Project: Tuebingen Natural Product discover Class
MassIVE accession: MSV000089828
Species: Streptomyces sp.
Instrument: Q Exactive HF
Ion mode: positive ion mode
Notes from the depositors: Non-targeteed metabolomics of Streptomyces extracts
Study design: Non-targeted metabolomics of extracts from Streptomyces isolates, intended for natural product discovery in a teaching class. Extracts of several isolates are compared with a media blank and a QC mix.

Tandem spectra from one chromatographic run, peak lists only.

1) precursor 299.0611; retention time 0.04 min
73.0473 12
73.0544 4
91.0577 27
93.0542 6
185.0592 6
224.7647 5
224.7851 8
225.0424 5
227.0395 9
267.0183 5
268.9953 33
283.0484 19
285.0274 100
299.0609 9

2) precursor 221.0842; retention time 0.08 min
73.0473 46
91.0577 100
121.0647 2
221.0848 10

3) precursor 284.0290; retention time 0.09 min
73.0476 16
91.0575 30
109.8951 14
112.0666 19
212.1992 15
269.9780 100

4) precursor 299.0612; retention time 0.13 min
60.0731 5
73.0472 14
91.0576 25
93.0544 6
220.8464 8
227.0408 7
267.0166 6
268.9958 38
283.0499 13
285.0279 100
299.0598 9

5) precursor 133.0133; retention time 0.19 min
88.0219 100
89.0536 3
91.0541 4
105.0702 18

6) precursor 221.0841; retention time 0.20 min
57.0704 2
73.0473 46
91.0577 100
93.0369 2
111.0806 2
221.0850 10

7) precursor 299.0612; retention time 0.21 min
91.0580 36
187.1036 11
220.8434 15
268.9986 42
285.0279 100
299.0623 35

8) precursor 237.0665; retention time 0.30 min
57.0340 3
72.0446 3
85.0289 8
88.0754 2
91.0578 3
99.0440 4
100.0753 4
109.0285 2
110.0708 2
111.0438 2
137.0444 2
144.0655 3
146.0590 5
147.9494 3
149.0114 3
150.0538 7
159.0524 2
162.0538 6
162.9740 10
162.9872 3
164.0696 4
173.0684 76
174.0761 50
175.1217 5
180.9844 11
191.0785 3
193.0374 3
196.0626 7
205.0583 4
205.0966 2
219.0740 3
219.1106 4
221.9846 3
223.0628 7
224.1934 2
237.0650 100

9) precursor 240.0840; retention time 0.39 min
50.0168 6
57.0706 7
83.0108 12
83.0426 5
89.0600 13
148.0364 51
158.0630 14
164.0679 7
176.0730 15
220.8023 25
229.0973 7
240.0839 100

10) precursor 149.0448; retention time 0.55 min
65.0393 15
73.0472 41
75.0267 32
91.0579 100
93.0375 56
93.0700 17
121.0289 48
121.0379 10
121.0758 60
149.0470 49

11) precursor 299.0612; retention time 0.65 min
60.9250 4
64.9703 4
65.8833 4
68.0745 4
73.0473 8
91.0577 5
142.9816 7
154.9820 20
168.9981 4
172.9933 9
183.1595 4
190.0055 4
199.0076 18
211.0075 18
213.0230 8
225.0219 5
281.0519 6
283.0301 15
285.0285 26
299.0610 100

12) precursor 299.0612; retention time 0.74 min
73.0473 8
91.0579 11
154.9814 16
172.9917 6
180.2082 6
180.9983 6
211.0077 13
220.8403 9
222.1923 6
266.9983 6
268.9954 9
283.0307 17
285.0302 27
299.0609 100

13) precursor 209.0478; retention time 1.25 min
70.0595 10
123.0232 44
135.0235 79
150.0551 26
153.0327 24
173.0386 27
185.9286 14
192.9823 19
203.9381 69
207.0317 15
209.0444 100

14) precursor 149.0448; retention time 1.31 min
54.0198 8
59.9198 10
65.0392 19
73.0475 48
75.0266 38
91.0579 100
93.0370 47
93.0703 13
107.0852 11
121.0284 51
121.0373 11
121.8469 9
131.0826 9
149.0447 94

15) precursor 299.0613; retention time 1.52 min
91.0577 10
176.2079 6
202.0063 6
268.9965 13
283.0286 13
285.0281 35
299.0610 100

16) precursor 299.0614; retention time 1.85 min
77.9350 5
79.1054 5
91.0575 14
117.9781 6
220.8443 10
268.9961 9
283.0309 15
285.0279 27
296.1913 6
299.0609 100

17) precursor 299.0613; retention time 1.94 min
73.0473 6
91.0580 6
175.9508 5
225.0194 10
268.9971 9
283.0302 20
285.0278 20
299.0605 100

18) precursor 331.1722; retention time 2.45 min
72.0141 5
121.8515 6
190.0679 6
225.9124 10
331.1715 100

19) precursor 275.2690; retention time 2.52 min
57.0705 4
74.0969 39
81.0705 4
105.0700 2
153.0183 7
165.0179 2
191.0337 32
209.0441 24
229.0854 4
257.0485 3
257.0805 100
257.1120 3

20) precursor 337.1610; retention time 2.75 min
57.0706 6
83.0494 13
85.0654 5
86.0975 5
158.0631 66
160.0789 100
176.0733 12
235.0933 6
237.1092 7
284.9007 3

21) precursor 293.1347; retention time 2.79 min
72.0812 5
132.0478 11
146.0632 100
160.0789 17
293.1348 3

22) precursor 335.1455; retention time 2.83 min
83.0497 43
136.9448 5
158.0632 100
176.0740 5
235.0940 7

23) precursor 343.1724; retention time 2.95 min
78.9461 2
134.0980 3
220.0519 10
297.0749 15
325.0358 9
343.1722 100

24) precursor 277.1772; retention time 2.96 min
61.0062 5
63.6734 4
89.7016 6
219.5556 28
277.1767 100

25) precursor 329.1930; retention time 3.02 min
74.0970 14
75.1002 3
145.1732 3
224.7545 3
255.0655 6
256.0691 19
313.2982 3
329.1930 100

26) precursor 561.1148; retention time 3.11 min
66.8966 7
277.0471 49
293.3109 7
307.0570 100
501.3358 7

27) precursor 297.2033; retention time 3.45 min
68.8987 1
73.0473 3
91.0574 6
95.0481 2
113.0507 2
133.0649 12
141.8414 2
183.9299 2
225.0433 3
267.0002 8
281.0504 3
283.0294 20
297.2030 100

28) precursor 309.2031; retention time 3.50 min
81.0703 6
146.0244 11
156.9988 7
161.8135 6
164.0331 9
192.0287 11
235.0871 6
263.0804 31
291.0758 99
291.1965 9
291.2416 37
303.3300 11
309.2027 100

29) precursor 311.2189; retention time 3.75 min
67.0547 3
81.0701 6
83.0492 3
83.0858 6
95.0854 5
107.0853 4
111.0804 4
121.1012 4
125.0960 6
133.1008 4
275.1989 6
293.1413 4
293.2085 3
311.2177 100

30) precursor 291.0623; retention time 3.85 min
74.0605 5
243.2501 12
260.9544 4
273.2615 24
291.0628 100

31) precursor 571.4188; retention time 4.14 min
58.0505 5
103.0785 4
219.7517 12
271.1823 5
279.1792 8
297.2013 35
300.3375 5
315.2008 100

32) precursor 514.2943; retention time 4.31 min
55.9350 26
71.9297 7
72.9378 14
73.9452 4
90.9479 14
108.9582 5
125.9610 4
128.9632 4
129.9711 8
131.9862 6
133.9659 7
147.9819 6
151.9769 15
155.9863 7
165.9709 7
183.9814 7
224.1926 6
245.0473 27
251.0726 9
255.0672 10
259.0623 17
264.0805 12
265.0871 6
266.0957 100
267.1040 30
268.0755 4
269.0820 12
284.1070 79
285.1147 70
298.0844 12
303.1232 5
307.1214 4
439.2126 11
453.2276 5
457.2249 16
471.2391 4

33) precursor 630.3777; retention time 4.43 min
55.9351 34
71.9297 13
72.9376 19
74.0969 38
90.9480 23
108.9583 10
125.9605 7
128.9638 9
136.9536 6
146.9739 7
151.9763 13
155.9870 8
161.9600 9
170.0029 7
175.9768 8
186.1296 7
189.9908 7
200.0134 8
216.0448 10
224.7760 8
228.0448 8
245.0468 11
276.0645 7
298.1594 24
301.1458 10
307.1348 12
308.1432 13
316.1693 33
318.0237 7
324.1403 11
325.1458 20
326.1536 20
342.1582 21
343.1557 100
360.1686 13
361.1666 43

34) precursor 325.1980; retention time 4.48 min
103.9593 5
180.1744 6
222.1222 13
226.1792 15
265.1772 16
325.1982 100

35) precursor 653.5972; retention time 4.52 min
58.0658 12
91.0546 30
212.2370 19
304.2993 100

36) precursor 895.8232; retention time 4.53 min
91.0546 25
212.2370 18
304.2993 100

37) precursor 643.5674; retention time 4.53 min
58.0658 11
91.0546 29
212.2370 20
304.2993 100

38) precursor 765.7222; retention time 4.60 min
58.0658 11
91.0546 29
212.2370 18
304.2994 100

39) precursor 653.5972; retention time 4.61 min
58.0658 11
91.0546 29
212.2370 18
304.2993 100

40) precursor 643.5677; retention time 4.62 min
58.0658 10
91.0546 29
212.2371 17
304.2995 100
